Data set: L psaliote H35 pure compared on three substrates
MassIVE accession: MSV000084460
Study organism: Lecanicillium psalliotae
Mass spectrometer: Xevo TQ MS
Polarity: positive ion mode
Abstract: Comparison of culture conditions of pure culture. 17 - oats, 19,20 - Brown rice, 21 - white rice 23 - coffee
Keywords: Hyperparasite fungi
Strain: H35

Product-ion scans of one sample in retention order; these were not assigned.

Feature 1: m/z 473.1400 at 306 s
(429.112 100%),
(385.090 82%),
(473.144 76%),
(202.063 71%),
(373.052 59%),
(408.250 43%),
(415.191 41%),
(323.984 35%),
(453.697 30%),
(431.171 26%),
(351.128 24%),
(325.964 24%),
(341.065 23%),
(379.297 22%),
(427.892 22%),
(432.212 22%),
(459.281 21%),
(212.838 20%),
(353.780 20%),
(433.128 20%),
(394.105 19%),
(394.950 19%),
(251.046 18%),
(364.770 18%),
(133.102 18%),
(431.141 18%),
(219.075 18%),
(414.344 18%),
(149.024 17%),
(394.752 17%),
(319.202 17%),
(247.138 17%),
(435.286 17%),
(460.293 17%),
(197.832 17%),
(352.912 16%)

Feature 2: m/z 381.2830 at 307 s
(340.246 100%),
(254.867 89%),
(312.011 59%),
(321.059 43%),
(314.945 41%),
(341.181 39%),
(342.111 35%),
(256.917 35%),
(364.137 31%),
(200.150 28%),
(341.014 28%),
(341.085 28%),
(177.113 28%),
(255.874 28%),
(339.077 28%),
(269.042 27%),
(365.192 27%),
(195.928 26%),
(321.878 26%),
(342.244 26%),
(284.250 23%),
(134.106 22%),
(232.868 22%),
(280.882 22%),
(164.872 22%),
(210.883 22%),
(256.874 22%),
(317.094 21%),
(213.836 20%),
(254.898 20%),
(339.162 20%),
(121.097 20%),
(255.207 19%),
(265.046 19%),
(328.261 19%),
(337.113 19%)

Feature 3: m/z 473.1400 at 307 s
(423.181 100%),
(335.178 88%),
(473.138 83%),
(385.097 81%),
(429.116 65%),
(363.170 60%),
(306.820 53%),
(307.120 52%),
(437.253 50%),
(431.227 49%),
(353.847 40%),
(433.217 37%),
(123.114 36%),
(351.126 36%),
(431.250 34%),
(313.849 33%),
(304.802 33%),
(163.106 32%),
(279.322 31%),
(309.109 31%),
(387.094 31%),
(135.110 30%),
(453.720 30%),
(330.862 29%),
(320.789 28%),
(387.776 28%),
(254.826 27%),
(351.720 27%),
(391.732 27%),
(245.237 27%),
(303.091 27%),
(172.862 27%),
(399.377 26%),
(342.764 25%),
(371.899 25%),
(105.032 24%)

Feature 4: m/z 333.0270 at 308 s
(295.046 100%),
(279.016 82%),
(291.080 62%),
(293.031 58%),
(264.998 45%),
(267.015 38%),
(280.023 21%),
(261.002 18%),
(292.083 12%),
(266.004 10%),
(296.048 8%),
(294.028 6%),
(249.070 6%),
(276.990 6%),
(172.862 6%),
(242.984 5%),
(193.005 5%),
(252.999 5%),
(295.136 4%),
(122.079 4%),
(267.178 4%),
(318.247 4%),
(309.089 4%),
(249.002 3%),
(289.091 3%),
(239.034 3%)

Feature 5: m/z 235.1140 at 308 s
(193.007 100%),
(179.106 91%),
(149.018 40%),
(195.931 15%),
(194.010 14%),
(150.021 9%),
(180.112 8%),
(165.014 6%),
(211.017 5%),
(57.073 5%),
(194.954 4%),
(164.079 3%),
(193.042 3%)

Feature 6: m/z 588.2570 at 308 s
(309.095 100%),
(265.066 37%),
(265.079 15%),
(310.095 15%),
(245.102 13%),
(193.049 12%),
(289.130 10%),
(221.047 7%),
(555.470 7%),
(488.281 7%),
(430.978 7%),
(149.026 6%),
(465.536 6%),
(481.163 6%),
(376.983 6%),
(485.223 6%),
(570.285 5%),
(496.119 5%),
(549.466 5%),
(73.027 5%),
(355.017 5%),
(311.099 5%),
(368.055 5%),
(266.080 5%),
(249.048 4%),
(314.787 4%),
(281.100 4%),
(544.305 4%),
(575.179 4%),
(235.175 4%),
(525.061 4%),
(553.261 4%),
(489.273 4%),
(111.041 4%),
(315.831 4%),
(453.173 4%)

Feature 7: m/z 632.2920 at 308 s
(309.097 100%),
(265.069 50%),
(310.103 27%),
(155.069 26%),
(550.068 16%),
(227.180 12%),
(532.076 11%),
(173.073 10%),
(281.106 10%),
(425.281 10%),
(289.127 9%),
(366.113 9%),
(526.201 8%),
(404.981 8%),
(594.083 7%),
(111.043 7%),
(532.642 7%),
(371.221 7%),
(427.419 7%),
(530.077 7%),
(567.107 6%),
(350.889 6%),
(281.301 6%),
(282.097 6%),
(371.145 6%),
(474.206 6%),
(139.034 5%),
(310.087 5%),
(281.212 5%),
(551.077 5%),
(476.014 5%),
(196.120 5%),
(595.067 5%),
(448.811 5%),
(73.026 5%),
(507.082 4%)

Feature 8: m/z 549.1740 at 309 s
(503.150 100%),
(511.205 20%),
(465.022 19%),
(342.871 18%),
(457.206 15%),
(504.156 14%),
(467.108 14%),
(513.595 14%),
(448.961 13%),
(259.169 13%),
(481.170 12%),
(428.976 12%),
(199.094 11%),
(423.074 11%),
(507.281 10%),
(502.328 10%),
(481.140 10%),
(384.266 9%),
(385.131 9%),
(332.097 8%),
(384.019 8%),
(463.935 8%),
(305.048 8%),
(265.067 8%),
(476.051 7%),
(219.179 7%),
(493.482 7%),
(414.034 7%),
(369.056 7%),
(499.610 7%),
(484.096 7%),
(468.026 7%),
(507.197 7%),
(369.989 6%),
(453.356 6%),
(509.957 6%)

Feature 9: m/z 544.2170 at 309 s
(265.068 100%),
(309.096 85%),
(379.157 24%),
(440.402 23%),
(423.690 22%),
(221.046 19%),
(462.962 18%),
(467.657 17%),
(310.101 17%),
(506.073 17%),
(373.797 15%),
(463.216 15%),
(494.179 15%),
(73.028 13%),
(468.214 13%),
(266.078 12%),
(390.974 12%),
(391.973 12%),
(405.224 11%),
(506.215 11%),
(193.046 10%),
(482.157 10%),
(360.041 9%),
(419.925 9%),
(461.904 8%),
(463.105 8%),
(342.772 8%),
(486.080 8%),
(289.129 7%),
(259.161 7%),
(413.374 7%),
(169.995 7%),
(204.100 7%),
(247.233 7%),
(305.965 7%),
(437.138 7%)

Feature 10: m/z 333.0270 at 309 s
(293.030 100%),
(295.049 97%),
(279.017 70%),
(267.016 58%),
(264.999 56%),
(291.080 47%),
(280.025 32%),
(261.002 14%),
(296.048 13%),
(249.067 9%),
(275.021 9%),
(309.096 8%),
(313.056 8%),
(293.053 7%),
(292.082 7%),
(253.000 6%),
(193.005 6%),
(247.093 6%),
(232.067 5%),
(277.001 5%),
(246.997 5%),
(250.119 5%),
(187.012 5%),
(218.994 5%),
(238.986 4%),
(234.984 4%),
(292.038 4%),
(268.021 4%),
(314.156 4%),
(248.049 4%),
(233.013 4%),
(249.015 3%),
(276.057 3%),
(278.017 3%),
(216.002 3%)

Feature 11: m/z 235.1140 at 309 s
(193.007 100%),
(179.107 90%),
(149.018 64%),
(195.929 23%),
(180.109 14%),
(194.010 13%),
(150.022 11%),
(123.045 9%),
(197.925 5%),
(194.953 5%),
(57.071 4%)

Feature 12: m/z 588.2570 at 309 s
(309.098 100%),
(265.070 60%),
(489.276 20%),
(310.100 17%),
(409.139 12%),
(149.022 11%),
(409.158 10%),
(266.079 9%),
(245.109 9%),
(193.057 9%),
(485.214 7%),
(542.139 7%),
(510.065 7%),
(261.871 7%),
(533.045 6%),
(488.266 6%),
(547.175 6%),
(526.668 6%),
(254.042 5%),
(201.212 5%),
(552.205 5%),
(281.100 5%),
(476.109 5%),
(282.055 5%),
(303.191 5%),
(266.069 5%),
(282.080 5%),
(440.344 5%),
(445.455 4%),
(535.290 4%),
(331.129 4%),
(105.110 4%),
(411.148 4%),
(412.918 4%),
(573.484 4%),
(544.290 4%)

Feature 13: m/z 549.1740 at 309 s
(503.152 100%),
(447.696 74%),
(83.091 62%),
(389.368 55%),
(463.936 51%),
(440.819 50%),
(466.813 45%),
(469.145 45%),
(513.454 43%),
(450.683 42%),
(320.129 42%),
(462.017 40%),
(477.136 40%),
(483.195 40%),
(367.890 39%),
(509.153 38%),
(409.972 37%),
(175.142 36%),
(409.070 36%),
(421.812 34%),
(478.582 34%),
(392.916 33%),
(217.106 32%),
(419.959 32%),
(420.816 32%),
(504.155 32%),
(539.820 31%),
(292.915 30%),
(407.164 30%),
(290.796 30%),
(309.089 30%),
(378.762 28%),
(315.840 27%),
(368.025 27%),
(318.787 26%),
(354.214 26%)

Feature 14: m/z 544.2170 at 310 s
(265.068 100%),
(309.094 63%),
(289.122 52%),
(486.278 48%),
(267.080 36%),
(193.047 28%),
(129.090 23%),
(245.101 23%),
(173.130 20%),
(442.807 20%),
(490.281 19%),
(333.163 18%),
(342.900 18%),
(394.942 17%),
(419.960 17%),
(73.027 16%),
(232.005 16%),
(466.164 16%),
(459.504 14%),
(502.314 14%),
(465.091 14%),
(491.287 13%),
(210.941 13%),
(423.765 13%),
(221.048 12%),
(351.756 12%),
(396.966 12%),
(433.115 11%),
(504.291 11%),
(175.045 11%),
(342.135 11%),
(422.758 11%),
(482.182 11%),
(506.448 11%),
(489.043 11%),
(264.874 10%)

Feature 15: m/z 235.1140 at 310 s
(195.931 100%),
(193.007 93%),
(179.106 64%),
(149.019 57%),
(194.963 43%),
(197.928 42%),
(193.017 41%),
(176.950 35%),
(150.020 24%),
(195.957 17%),
(178.959 17%),
(92.966 17%),
(108.961 16%),
(165.010 14%),
(110.975 14%),
(163.076 13%),
(154.970 13%),
(134.958 12%),
(194.155 12%),
(135.925 12%),
(150.937 11%),
(197.037 11%),
(124.886 10%),
(195.048 10%),
(194.017 10%),
(177.907 10%),
(193.930 10%),
(194.944 9%),
(176.965 9%),
(190.117 9%),
(101.079 8%),
(167.020 8%),
(235.111 8%),
(174.139 8%),
(113.945 7%),
(197.090 7%)

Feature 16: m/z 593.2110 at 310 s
(547.183 100%),
(491.279 37%),
(107.081 35%),
(502.330 34%),
(547.158 33%),
(536.851 31%),
(533.837 29%),
(548.178 22%),
(547.308 21%),
(81.069 21%),
(455.851 21%),
(525.200 19%),
(311.102 18%),
(512.305 17%),
(111.076 14%),
(311.115 13%),
(515.705 13%),
(263.092 13%),
(319.202 13%),
(446.024 13%),
(546.317 12%),
(553.189 12%),
(252.973 12%),
(293.980 12%),
(405.117 11%),
(375.032 11%),
(411.143 11%),
(389.877 10%),
(323.230 10%),
(454.056 10%),
(469.695 10%),
(259.202 10%),
(313.275 10%),
(314.859 10%),
(362.344 10%),
(469.851 10%)

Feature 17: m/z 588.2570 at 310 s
(309.097 100%),
(265.071 43%),
(488.274 36%),
(544.298 29%),
(545.297 20%),
(149.022 18%),
(121.105 14%),
(481.182 12%),
(483.236 12%),
(309.186 11%),
(254.033 11%),
(310.106 10%),
(266.074 10%),
(307.992 10%),
(245.100 9%),
(426.837 9%),
(429.196 8%),
(155.072 8%),
(485.218 8%),
(432.702 8%),
(289.132 8%),
(419.920 8%),
(516.206 8%),
(345.970 7%),
(507.159 7%),
(309.127 7%),
(483.172 7%),
(310.095 7%),
(112.052 6%),
(339.190 6%),
(289.117 6%),
(551.616 6%),
(486.271 6%),
(244.942 6%),
(320.114 6%),
(339.294 6%)

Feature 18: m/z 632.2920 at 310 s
(309.098 100%),
(265.070 35%),
(281.101 28%),
(155.074 27%),
(310.100 26%),
(289.135 19%),
(323.010 15%),
(193.045 15%),
(525.212 12%),
(290.125 11%),
(612.729 10%),
(282.100 10%),
(494.193 9%),
(599.213 9%),
(526.965 8%),
(391.944 8%),
(195.177 8%),
(350.178 8%),
(175.102 7%),
(526.944 7%),
(438.025 6%),
(555.055 6%),
(73.028 6%),
(445.012 6%),
(514.005 6%),
(309.310 6%),
(311.932 6%),
(160.042 6%),
(455.089 6%),
(431.408 6%),
(521.092 6%),
(485.844 6%),
(419.679 5%),
(481.183 5%),
(596.494 5%),
(425.272 5%)

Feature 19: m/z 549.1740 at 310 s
(503.152 100%),
(421.811 51%),
(504.160 48%),
(193.047 43%),
(197.996 38%),
(396.399 36%),
(306.291 33%),
(228.033 31%),
(361.799 31%),
(305.064 27%),
(378.270 27%),
(428.236 24%),
(301.021 23%),
(334.320 23%),
(283.118 22%),
(449.079 22%),
(494.441 22%),
(488.808 22%),
(444.129 21%),
(250.252 20%),
(415.129 20%),
(407.651 19%),
(371.058 18%),
(193.216 18%),
(193.124 17%),
(389.362 17%),
(417.128 17%),
(407.202 16%),
(415.731 16%),
(477.135 16%),
(507.186 16%),
(334.847 15%),
(380.787 15%),
(184.017 15%),
(495.222 14%),
(266.965 14%)

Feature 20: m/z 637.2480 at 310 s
(257.069 100%),
(450.413 48%),
(356.240 37%),
(557.284 34%),
(231.052 30%),
(426.140 21%),
(591.197 20%),
(250.148 19%),
(493.685 19%),
(444.135 17%),
(358.946 16%),
(441.216 16%),
(599.515 15%),
(129.090 15%),
(187.004 15%),
(562.470 15%),
(596.944 15%),
(629.034 15%),
(591.169 14%),
(513.390 14%),
(581.003 14%),
(261.221 13%),
(372.348 13%),
(251.030 13%),
(409.673 12%),
(353.872 12%),
(460.743 12%),
(476.688 11%),
(481.676 11%),
(484.665 11%),
(542.074 11%),
(535.528 11%),
(519.091 11%),
(408.303 10%),
(489.404 10%),
(478.917 10%)

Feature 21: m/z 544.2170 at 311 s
(265.070 100%),
(309.097 25%),
(246.100 22%),
(155.078 21%),
(314.738 20%),
(411.485 18%),
(519.570 18%),
(269.088 18%),
(445.250 18%),
(246.865 16%),
(245.102 15%),
(266.072 15%),
(419.796 15%),
(193.046 14%),
(439.322 14%),
(441.726 14%),
(487.755 13%),
(201.074 12%),
(472.291 12%),
(295.859 12%),
(387.189 11%),
(422.760 11%),
(434.769 11%),
(443.228 11%),
(387.726 10%),
(309.123 10%),
(421.241 10%),
(405.018 10%),
(316.128 10%),
(366.794 10%),
(483.901 10%),
(505.392 9%),
(168.005 9%),
(311.173 9%),
(406.138 9%),
(426.059 9%)

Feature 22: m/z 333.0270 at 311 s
(122.085 100%),
(292.011 94%),
(249.837 88%),
(274.005 87%),
(293.025 86%),
(232.967 83%),
(221.903 75%),
(172.860 71%),
(208.969 61%),
(291.092 59%),
(165.866 55%),
(294.060 54%),
(293.123 52%),
(232.980 46%),
(309.086 41%),
(217.862 40%),
(314.310 40%),
(250.863 39%),
(250.988 37%),
(293.845 37%),
(252.825 35%),
(192.922 34%),
(272.949 34%),
(206.918 33%),
(234.954 32%),
(252.081 32%),
(297.183 32%),
(293.993 32%),
(254.083 31%),
(250.951 30%),
(178.882 28%),
(249.825 27%),
(132.080 27%),
(253.826 27%),
(251.082 26%),
(275.004 26%)

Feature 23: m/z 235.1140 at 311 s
(195.928 100%),
(197.929 73%),
(194.958 65%),
(195.945 34%),
(144.926 31%),
(193.006 29%),
(166.956 28%),
(154.969 21%),
(92.968 19%),
(180.111 18%),
(149.007 16%),
(196.934 15%),
(197.969 15%),
(213.961 15%),
(202.894 13%),
(148.979 12%),
(194.946 12%),
(124.925 11%),
(213.940 11%),
(176.951 11%),
(212.972 10%),
(215.942 10%),
(155.972 10%),
(115.941 10%),
(197.079 10%),
(113.942 9%),
(150.962 9%),
(103.956 9%),
(122.991 8%),
(196.954 8%),
(114.947 7%),
(135.928 7%),
(179.077 7%),
(196.972 7%),
(122.973 7%),
(127.075 7%)

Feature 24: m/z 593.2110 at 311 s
(593.204 100%),
(547.170 48%),
(391.274 22%),
(510.706 20%),
(273.044 12%),
(462.720 11%),
(189.172 11%),
(254.034 9%),
(89.061 9%),
(417.879 8%),
(555.848 8%),
(311.110 7%),
(104.103 7%),
(463.882 7%),
(295.115 7%),
(521.189 6%),
(533.396 6%),
(108.088 6%),
(488.508 6%),
(537.272 6%),
(326.951 5%),
(504.121 5%),
(538.294 5%),
(244.036 5%),
(259.989 5%),
(406.087 5%),
(416.220 5%),
(521.160 5%),
(73.026 5%),
(510.084 5%),
(465.038 5%),
(503.332 5%),
(435.660 4%),
(526.062 4%),
(507.015 4%),
(500.296 4%)

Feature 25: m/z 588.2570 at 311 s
(309.097 100%),
(265.074 62%),
(544.290 60%),
(488.269 51%),
(155.072 46%),
(193.048 42%),
(310.094 38%),
(544.313 34%),
(534.270 34%),
(245.099 33%),
(461.563 25%),
(399.146 24%),
(310.109 24%),
(320.990 23%),
(489.273 22%),
(341.068 22%),
(267.073 21%),
(344.200 16%),
(545.306 16%),
(335.180 15%),
(456.710 15%),
(289.127 15%),
(489.300 14%),
(452.529 14%),
(149.025 13%),
(317.072 13%),
(417.689 12%),
(135.121 12%),
(275.279 12%),
(485.221 11%),
(189.163 11%),
(393.136 11%),
(382.297 10%),
(560.286 10%),
(269.062 9%),
(409.199 9%)

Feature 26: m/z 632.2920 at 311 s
(309.096 100%),
(265.071 47%),
(498.132 41%),
(532.933 20%),
(149.024 16%),
(556.143 15%),
(103.045 15%),
(628.237 15%),
(411.659 14%),
(281.103 14%),
(376.067 13%),
(155.070 12%),
(289.121 10%),
(419.466 10%),
(257.232 10%),
(525.638 10%),
(409.145 9%),
(422.108 9%),
(467.146 9%),
(481.158 8%),
(282.106 8%),
(445.204 8%),
(468.414 7%),
(594.039 7%),
(237.064 7%),
(288.011 7%),
(173.907 7%),
(543.583 7%),
(133.082 6%),
(309.234 6%),
(193.043 6%),
(557.686 6%),
(615.352 6%),
(73.026 6%),
(455.983 6%),
(361.177 6%)

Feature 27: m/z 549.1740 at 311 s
(503.155 100%),
(412.085 39%),
(258.902 36%),
(467.235 35%),
(184.076 32%),
(443.280 32%),
(402.999 28%),
(502.324 28%),
(503.353 26%),
(424.195 25%),
(365.787 24%),
(534.281 22%),
(414.758 22%),
(504.148 21%),
(461.284 21%),
(327.052 18%),
(525.260 18%),
(468.961 18%),
(419.841 17%),
(91.053 16%),
(462.367 16%),
(404.705 14%),
(422.295 13%),
(468.066 13%),
(251.103 12%),
(336.263 12%),
(369.424 12%),
(402.191 12%),
(423.089 12%),
(331.139 12%),
(337.061 12%),
(402.823 12%),
(418.825 12%),
(490.504 12%),
(511.357 12%),
(253.959 11%)

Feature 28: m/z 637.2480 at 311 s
(433.254 100%),
(508.999 95%),
(567.455 86%),
(382.210 84%),
(372.189 69%),
(341.972 65%),
(462.016 62%),
(486.198 62%),
(335.159 60%),
(502.322 58%),
(407.039 57%),
(452.067 52%),
(496.171 48%),
(367.031 46%),
(555.109 46%),
(471.023 45%),
(551.544 45%),
(387.855 44%),
(447.023 44%),
(545.154 44%),
(266.944 42%),
(519.274 42%),
(404.791 40%),
(479.671 39%),
(471.658 38%),
(504.343 38%),
(588.849 38%),
(551.260 36%),
(455.475 35%),
(355.183 34%),
(511.055 32%),
(527.663 32%),
(545.071 31%),
(599.500 31%),
(261.119 30%),
(418.773 30%)

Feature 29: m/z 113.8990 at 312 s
(75.106 100%),
(50.914 69%),
(96.026 63%),
(77.100 58%),
(92.129 55%)

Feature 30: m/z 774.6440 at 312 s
(184.073 100%),
(756.560 28%),
(757.558 11%),
(124.998 7%),
(185.073 7%),
(606.167 7%),
(86.093 5%),
(361.098 5%),
(500.317 4%),
(104.103 3%),
(521.362 3%),
(428.144 3%)

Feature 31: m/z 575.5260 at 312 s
(320.069 100%),
(528.218 69%),
(395.284 64%),
(238.969 61%),
(173.081 58%),
(313.284 57%),
(443.936 53%),
(532.293 53%),
(441.793 52%),
(502.319 49%),
(514.687 45%),
(155.995 45%),
(309.736 42%),
(346.104 42%),
(419.985 42%),
(449.079 42%),
(453.674 42%),
(95.087 40%),
(119.085 36%),
(184.026 36%),
(157.987 35%),
(221.979 35%),
(147.118 34%),
(505.845 34%),
(404.340 33%),
(476.126 32%),
(494.345 32%),
(507.141 32%),
(537.411 32%),
(542.320 32%),
(203.855 31%),
(353.788 31%),
(367.085 31%),
(433.865 31%),
(476.694 31%),
(341.178 30%)

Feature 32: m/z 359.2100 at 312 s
(277.084 100%),
(299.239 68%),
(245.994 58%),
(319.210 56%),
(258.866 50%),
(300.855 40%),
(343.016 40%),
(251.053 36%),
(341.208 36%),
(226.855 35%),
(299.187 35%),
(245.044 29%),
(277.272 29%),
(270.271 29%),
(143.865 27%),
(260.880 24%),
(109.104 24%),
(117.964 24%),
(272.924 24%),
(301.865 24%),
(298.327 23%),
(297.205 22%),
(270.285 22%),
(146.013 21%),
(263.086 21%),
(201.179 20%),
(258.838 20%),
(282.951 20%),
(342.012 20%),
(353.678 20%),
(319.188 19%),
(279.013 19%),
(280.974 19%),
(238.869 17%)

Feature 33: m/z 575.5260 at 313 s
(177.118 100%),
(474.728 59%),
(262.254 56%),
(265.162 46%),
(88.045 39%),
(474.817 37%),
(440.986 33%),
(532.405 33%),
(263.231 32%),
(375.835 31%),
(489.664 31%),
(561.253 29%),
(213.932 28%),
(217.179 27%),
(420.011 27%),
(438.704 26%),
(390.767 25%),
(450.762 24%),
(532.189 24%),
(479.144 22%),
(221.130 22%),
(327.049 22%),
(338.195 22%),
(364.922 22%),
(471.888 22%),
(161.126 21%),
(451.841 21%),
(245.239 20%),
(319.262 20%),
(503.327 20%),
(536.808 20%),
(356.327 20%),
(95.090 19%),
(183.054 19%),
(377.168 19%),
(494.668 19%)

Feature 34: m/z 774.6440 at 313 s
(184.073 100%),
(756.544 16%),
(185.076 12%),
(124.994 9%),
(523.983 8%),
(600.496 8%),
(755.656 8%),
(757.557 7%),
(712.289 7%),
(86.096 6%),
(357.917 5%),
(722.325 5%),
(441.696 4%),
(442.517 4%),
(483.219 4%),
(599.500 4%),
(427.191 4%),
(211.218 3%),
(456.183 3%),
(757.524 3%),
(630.954 3%),
(350.131 3%),
(600.518 3%),
(125.009 3%),
(592.920 3%)

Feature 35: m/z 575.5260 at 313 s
(263.239 100%),
(183.137 83%),
(452.342 75%),
(533.062 74%),
(93.068 57%),
(264.235 54%),
(320.817 52%),
(136.120 51%),
(198.217 49%),
(532.305 49%),
(313.272 48%),
(494.894 48%),
(245.222 47%),
(392.065 46%),
(131.081 45%),
(348.962 43%),
(477.058 42%),
(243.034 41%),
(104.109 40%),
(529.070 40%),
(107.049 39%),
(194.063 39%),
(360.019 39%),
(407.706 38%),
(447.788 38%),
(493.099 38%),
(555.632 38%),
(231.004 37%),
(319.195 36%),
(449.740 36%),
(438.896 34%),
(133.074 33%),
(135.084 33%),
(301.741 33%),
(397.270 33%),
(483.564 33%)

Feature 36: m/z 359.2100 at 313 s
(318.928 100%),
(219.854 27%),
(303.077 27%),
(240.081 26%),
(319.194 26%),
(316.934 25%),
(88.024 24%),
(282.947 23%),
(317.932 21%),
(233.909 17%),
(283.010 17%),
(236.767 15%),
(291.031 15%),
(289.198 15%),
(260.003 14%),
(238.936 13%),
(272.897 13%),
(159.921 13%),
(254.201 13%),
(279.856 12%),
(272.884 12%),
(250.971 12%),
(194.960 11%),
(259.875 11%),
(260.831 11%),
(317.174 11%),
(320.914 11%),
(279.095 11%),
(341.025 10%),
(251.921 10%),
(302.961 10%),
(302.878 9%),
(231.862 9%),
(298.738 9%),
(133.931 9%),
(187.011 9%)

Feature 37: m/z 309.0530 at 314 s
(156.886 100%),
(193.049 78%),
(265.077 77%),
(149.024 69%),
(229.863 66%),
(185.883 59%),
(223.872 49%),
(184.886 45%),
(247.168 35%),
(265.065 35%),
(214.924 30%),
(230.866 28%),
(184.875 28%),
(267.044 26%),
(228.919 23%),
(185.868 20%),
(201.863 20%),
(181.909 19%),
(261.051 19%),
(193.036 19%),
(194.045 16%),
(177.901 16%),
(157.896 15%),
(174.897 15%),
(209.877 15%),
(140.898 15%),
(69.071 14%),
(205.066 14%),
(220.988 14%),
(211.868 13%),
(247.029 13%),
(265.984 13%),
(184.864 13%),
(225.037 13%),
(227.074 13%),
(268.258 13%)

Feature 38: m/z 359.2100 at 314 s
(123.118 100%),
(316.921 97%),
(318.925 89%),
(233.904 61%),
(300.856 58%),
(278.983 56%),
(162.985 52%),
(321.279 41%),
(235.034 34%),
(276.072 32%),
(318.894 32%),
(317.943 30%),
(260.838 29%),
(319.927 26%),
(228.184 25%),
(297.137 25%),
(159.119 23%),
(341.252 23%),
(263.109 23%),
(288.040 23%),
(316.941 22%),
(215.865 22%),
(279.107 22%),
(293.041 21%),
(339.981 20%),
(270.159 19%),
(281.113 19%),
(318.094 18%),
(342.014 18%),
(234.036 17%),
(320.942 17%),
(321.090 17%),
(88.024 17%),
(282.945 17%),
(273.088 16%),
(288.092 16%)

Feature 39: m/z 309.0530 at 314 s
(184.888 100%),
(156.887 98%),
(229.861 81%),
(193.047 76%),
(265.070 68%),
(227.035 62%),
(269.121 45%),
(184.864 45%),
(121.034 40%),
(149.025 35%),
(241.881 31%),
(98.098 30%),
(69.072 28%),
(252.896 25%),
(96.941 25%),
(226.032 24%),
(227.963 24%),
(205.886 23%),
(266.990 23%),
(201.858 22%),
(230.887 22%),
(226.893 22%),
(185.878 21%),
(206.821 20%),
(210.822 20%),
(228.920 20%),
(188.913 19%),
(173.038 19%),
(189.053 19%),
(223.878 19%),
(229.844 18%),
(291.996 18%),
(269.092 18%),
(216.898 17%),
(250.989 17%),
(268.971 17%)

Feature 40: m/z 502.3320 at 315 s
(502.331 100%),
(443.254 11%),
(130.832 3%),
(86.094 2%),
(461.245 2%),
(381.122 2%),
(290.302 1%),
(421.155 1%),
(445.266 1%),
(423.873 1%),
(483.353 1%),
(444.255 1%)
